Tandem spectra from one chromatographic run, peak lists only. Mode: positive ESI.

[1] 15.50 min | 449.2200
143.0801,59
171.1031,253
205.1630,40
279.1781,966
280.1471,139
290.1331,39
318.1151,999
319.0850,155
336.1501,201
337.2691,35
403.2131,156
404.1631,50
431.2601,213
432.2151,34

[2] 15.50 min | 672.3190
318.0911,67
431.1251,72
457.1171,94
458.3990,36
502.3210,40
514.2300,45
516.2690,34
525.1500,40
531.3810,33
541.2050,43
544.3011,211
545.2261,64
559.2560,280
560.2380,67
578.2020,30
601.1960,67
602.1561,35
615.2631,33
627.2411,72
628.4120,37
644.4100,594
645.3420,147
654.3281,999
655.2581,176

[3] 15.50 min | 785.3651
485.0930,77
507.2291,394
508.1771,85
527.8890,54
541.1880,75
544.2811,57
560.1190,59
567.2380,60
596.2250,70
627.4091,51
644.2760,54
652.2960,82
654.1960,52
654.9810,45
657.1490,91
658.3441,65
669.2720,129
671.3961,79
672.2590,146
673.3260,124
683.4081,75
691.4561,49
714.2120,74
724.1041,55
728.3500,70
740.2590,116
741.4001,81
742.2590,73
748.3391,82
749.2120,75
756.3721,78
757.3921,253
758.2950,157
766.2610,414
767.3190,999
768.3350,498

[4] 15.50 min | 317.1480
120.0371,69
150.9760,126
187.2190,200
190.8741,71
197.1771,67
202.2200,92
206.0381,80
207.1030,64
219.0730,72
223.0510,71
229.1851,137
243.1170,129
243.9581,93
248.1751,111
253.1431,234
257.1711,152
258.0721,80
258.9951,120
260.1140,99
261.1570,91
262.0291,172
270.1450,168
271.1450,432
272.0881,504
273.0270,742
274.0431,433
275.1851,255
281.0370,117
282.9761,73
288.1371,428
289.1571,823
290.2151,468
298.1230,253
299.1431,999
300.1501,362
301.2141,97

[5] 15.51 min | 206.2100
150.0241,38
160.8921,69
167.0601,119
178.0961,326
179.1381,257
180.1280,999
181.1501,65
188.0281,75
189.1031,126
190.1580,60
191.0341,36
192.0661,233
203.0480,70

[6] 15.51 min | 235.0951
180.0491,69
193.0721,119
205.0791,127
206.1061,999
207.0971,679
208.1251,170
217.0830,182
218.0311,42

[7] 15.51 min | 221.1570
166.0300,42
167.0551,59
191.9301,89
193.0811,826
194.0751,309
195.0831,91
203.0740,49
207.0500,32
214.2641,33
215.0651,284
216.0801,999
217.0791,588
218.0781,158

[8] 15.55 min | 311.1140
152.1630,40
182.0680,36
187.9761,31
198.1601,34
200.0331,64
226.1441,36
229.1690,39
241.2540,89
252.0661,51
254.0750,36
255.1120,38
265.1351,116
265.9940,85
268.1691,57
269.2110,81
270.2040,48
275.2070,50
283.1831,716
284.0791,210
293.0681,999
294.1250,300

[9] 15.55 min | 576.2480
299.0691,70
330.0891,56
348.2121,67
373.1731,71
376.1091,50
399.0770,72
400.1351,70
411.0251,60
417.1970,408
418.1190,85
427.2431,116
428.1941,73
429.1571,66
445.1561,646
446.1750,204
461.2811,80
462.2371,65
463.2341,137
503.2280,148
504.1111,76
513.3000,94
514.1821,59
515.2000,103
530.2811,263
531.2571,142
532.2510,65
539.1130,82
540.2001,225
541.0950,64
547.2371,142
548.1700,335
549.1280,160
557.2841,312
558.2451,999
559.2820,475
560.3580,51

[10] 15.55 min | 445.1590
183.1261,32
201.1251,93
229.0000,107
268.0380,33
272.1400,34
298.0991,415
314.1871,173
315.0560,33
331.0620,32
332.0110,34
382.1490,62
399.1790,250
400.1281,420
401.1851,57
416.4510,53
417.2440,999
418.3531,50
427.1971,360
428.2621,105

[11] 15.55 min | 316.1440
201.2311,58
229.1271,874
270.2101,376
271.1040,550
271.9301,48
287.2361,43
288.1461,619
288.9590,54
298.1421,999
299.1211,656
299.9831,100

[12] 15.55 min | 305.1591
120.0830,59
121.0290,60
149.1920,56
167.0420,71
195.0721,62
202.1370,67
205.0380,61
206.1900,62
216.0951,73
221.0261,88
234.1070,61
234.9880,116
236.0611,65
245.0301,59
247.0010,94
248.0341,93
249.0520,125
251.0891,57
256.3110,61
258.2321,271
259.1591,394
260.1140,453
261.0921,181
262.0681,278
263.2281,85
264.0680,81
268.1461,173
269.1650,79
274.0961,92
276.1910,652
277.1430,999
278.0821,503
286.1490,403
287.1651,807
288.1951,259
290.0741,72

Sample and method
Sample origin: Trichophyton erinacei
Acquired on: Orbitrap Fusion
Strain: IMI 101051
Medium: Sabouraud dextrose broth
Material: culture broth extract
Extract: HP-20 resin, acetone eluate
Data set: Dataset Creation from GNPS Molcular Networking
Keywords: Hedgehog, Trichophyton, Benzylpenicillin
